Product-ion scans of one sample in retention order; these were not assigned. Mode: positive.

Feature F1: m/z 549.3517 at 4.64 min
107.086 : 11
133.102 : 11
153.124 : 16
209.085 : 21
215.098 : 15
227.093 : 23
231.179 : 11
246.114 : 12
249.190 : 11
251.192 : 11
253.085 : 11
257.189 : 11
263.116 : 25
264.119 : 13
272.089 : 11
274.145 : 13
287.171 : 11
341.161 : 12
355.190 : 15
357.201 : 12
379.214 : 40
380.221 : 16
397.161 : 17
397.224 : 100
398.232 : 13
401.225 : 11
413.043 : 12
413.708 : 11
415.235 : 93
415.300 : 17
416.238 : 47
433.246 : 14
469.190 : 17
469.243 : 11
525.063 : 11
549.349 : 18

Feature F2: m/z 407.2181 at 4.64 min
103.980 : 9
138.169 : 11
145.025 : 8
153.134 : 9
159.025 : 8
161.049 : 10
162.061 : 12
163.084 : 10
164.148 : 9
169.006 : 10
176.990 : 11
179.784 : 10
196.094 : 12
209.085 : 16
214.079 : 12
215.100 : 100
216.106 : 16
227.084 : 11
230.090 : 9
256.144 : 9
263.161 : 8
281.139 : 8
283.158 : 9
306.147 : 10
313.144 : 10
314.157 : 8
319.147 : 9
322.241 : 9
329.173 : 10
339.179 : 10
365.232 : 16
383.241 : 15
399.267 : 10
401.245 : 13
405.259 : 30
405.291 : 17

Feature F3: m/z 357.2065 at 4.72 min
115.052 : 32
131.087 : 30
132.089 : 46
135.114 : 25
136.037 : 24
137.093 : 32
142.078 : 25
143.076 : 25
150.100 : 34
159.118 : 26
161.057 : 32
195.100 : 29
201.126 : 24
205.012 : 26
209.079 : 26
240.084 : 27
245.140 : 28
257.224 : 32
269.128 : 24
274.134 : 25
275.157 : 25
275.203 : 26
277.078 : 27
279.180 : 41
281.128 : 27
281.199 : 32
283.098 : 26
285.126 : 25
312.011 : 29
313.155 : 28
322.244 : 24
328.982 : 24
336.238 : 24
349.126 : 26
355.090 : 26
355.186 : 100

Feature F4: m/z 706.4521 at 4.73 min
151.001 : 49
182.089 : 55
187.056 : 61
229.161 : 54
252.164 : 49
294.035 : 66
303.142 : 59
305.162 : 69
309.160 : 61
321.169 : 53
321.284 : 59
343.131 : 49
361.203 : 57
375.208 : 54
381.282 : 55
395.096 : 59
396.213 : 72
424.189 : 55
430.126 : 54
455.012 : 62
473.958 : 72
486.585 : 58
510.012 : 76
528.141 : 62
534.233 : 51
558.743 : 62
571.318 : 53
593.358 : 55
596.033 : 51
619.414 : 93
621.440 : 54
635.420 : 59
662.456 : 100
663.459 : 51
678.445 : 57
704.419 : 54

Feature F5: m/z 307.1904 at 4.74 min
62.034 : 4
111.048 : 5
121.114 : 4
135.075 : 8
140.830 : 4
145.969 : 4
147.077 : 9
164.077 : 7
175.122 : 4
178.093 : 15
195.092 : 6
207.097 : 100
208.101 : 17
209.103 : 7
219.130 : 4
221.111 : 5
247.129 : 23
247.166 : 5
252.132 : 4
269.102 : 4
271.108 : 5
274.106 : 4
284.089 : 5
285.098 : 4
289.173 : 7
291.198 : 8
304.119 : 5
305.134 : 6
305.161 : 9
307.187 : 30

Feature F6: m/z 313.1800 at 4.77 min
109.122 : 29
122.064 : 41
123.117 : 30
133.056 : 31
136.939 : 30
155.086 : 45
171.120 : 41
179.034 : 49
188.054 : 31
195.136 : 57
197.012 : 30
203.107 : 29
223.062 : 31
227.144 : 33
232.934 : 38
233.116 : 29
235.132 : 36
236.122 : 31
248.019 : 31
251.182 : 35
257.109 : 42
266.152 : 31
270.116 : 33
273.091 : 35
273.145 : 31
275.198 : 39
276.200 : 33
277.212 : 30
286.151 : 31
288.126 : 31
292.185 : 36
293.212 : 100
297.182 : 75
298.188 : 50
311.155 : 55
311.221 : 66

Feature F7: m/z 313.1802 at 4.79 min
119.081 : 26
121.963 : 26
125.097 : 29
137.088 : 25
139.039 : 28
156.981 : 28
170.164 : 32
174.862 : 24
179.109 : 29
194.126 : 27
195.139 : 31
204.002 : 26
211.128 : 44
223.091 : 29
233.152 : 26
253.107 : 31
255.125 : 28
258.154 : 25
267.069 : 29
269.044 : 28
269.949 : 35
271.125 : 27
274.091 : 26
275.195 : 38
280.038 : 24
285.138 : 26
289.926 : 25
293.208 : 91
294.205 : 32
297.179 : 100
298.188 : 32
303.145 : 37
310.786 : 24
311.133 : 24
311.155 : 65
311.223 : 39

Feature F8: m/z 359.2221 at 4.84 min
101.026 : 7
119.083 : 7
131.087 : 8
148.073 : 8
153.048 : 6
171.079 : 7
175.109 : 6
179.106 : 7
185.133 : 6
189.062 : 7
189.084 : 6
208.955 : 6
217.042 : 7
222.091 : 8
224.073 : 7
225.159 : 6
256.102 : 8
257.112 : 7
279.193 : 11
280.068 : 7
281.228 : 6
291.131 : 7
300.179 : 7
300.914 : 7
315.198 : 7
321.130 : 9
330.073 : 7
332.199 : 9
338.896 : 7
341.161 : 7
341.205 : 9
343.685 : 7
343.711 : 9
344.699 : 7
357.201 : 58
359.218 : 100

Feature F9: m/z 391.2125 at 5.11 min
113.094 : 11
139.010 : 14
151.026 : 16
154.128 : 11
157.063 : 15
177.093 : 12
183.092 : 12
193.081 : 71
205.035 : 11
207.096 : 11
216.122 : 11
219.128 : 11
221.114 : 12
223.053 : 14
233.114 : 100
234.113 : 16
235.132 : 13
245.109 : 15
246.115 : 17
247.129 : 30
259.121 : 12
302.182 : 14
305.138 : 15
327.155 : 14
329.137 : 31
331.137 : 14
331.193 : 15
336.167 : 13
343.184 : 19
345.166 : 30
346.170 : 14
355.187 : 11
357.203 : 20
371.211 : 12
372.222 : 19
389.226 : 50

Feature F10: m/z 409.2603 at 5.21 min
101.004 : 21
108.048 : 9
152.954 : 11
204.998 : 11
206.088 : 9
215.114 : 10
216.055 : 9
247.123 : 9
249.138 : 9
261.094 : 9
265.020 : 12
273.111 : 10
281.136 : 12
282.138 : 9
287.141 : 9
291.195 : 9
309.203 : 13
321.112 : 10
321.167 : 13
329.068 : 72
330.078 : 17
331.069 : 100
331.188 : 18
332.071 : 27
332.197 : 10
333.193 : 21
334.274 : 10
335.169 : 9
343.186 : 10
347.117 : 11
347.146 : 10
362.161 : 9
370.891 : 10
406.203 : 10
407.231 : 21
407.725 : 9

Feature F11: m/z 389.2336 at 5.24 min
72.075 : 18
119.044 : 27
138.057 : 19
147.009 : 18
149.030 : 18
152.079 : 19
169.018 : 27
175.141 : 21
187.026 : 28
187.140 : 18
192.123 : 18
229.112 : 38
232.143 : 24
233.139 : 44
235.122 : 25
243.106 : 18
245.115 : 32
247.127 : 100
248.135 : 26
278.206 : 18
291.187 : 21
302.184 : 91
305.138 : 50
307.147 : 23
309.203 : 20
319.192 : 22
331.071 : 19
343.187 : 57
347.164 : 18
349.171 : 19
357.196 : 41
367.182 : 19
371.217 : 32
384.202 : 18
387.177 : 19
387.244 : 47

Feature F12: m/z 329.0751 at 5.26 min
92.890 : 5
97.065 : 5
107.086 : 5
131.050 : 5
135.039 : 9
142.988 : 4
155.083 : 5
157.105 : 5
165.051 : 100
166.054 : 8
175.141 : 5
179.191 : 5
195.137 : 9
204.116 : 12
205.078 : 11
216.101 : 5
228.053 : 5
239.236 : 12
243.094 : 7
244.141 : 7
245.109 : 14
249.145 : 24
250.144 : 6
251.160 : 14
253.152 : 5
257.115 : 5
261.146 : 5
285.143 : 6
285.941 : 5
286.331 : 5
289.174 : 8
308.128 : 5
310.884 : 5
311.207 : 6
313.265 : 12
327.142 : 7

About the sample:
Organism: Cyanobacteria
MS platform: maXis
Study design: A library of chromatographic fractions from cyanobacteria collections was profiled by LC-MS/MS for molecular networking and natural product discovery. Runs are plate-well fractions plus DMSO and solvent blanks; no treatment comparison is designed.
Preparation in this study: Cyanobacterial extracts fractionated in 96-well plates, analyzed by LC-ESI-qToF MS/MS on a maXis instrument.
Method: LC-ESI-qToF MS/MS, maXis
Dataset: Cyanobacteria
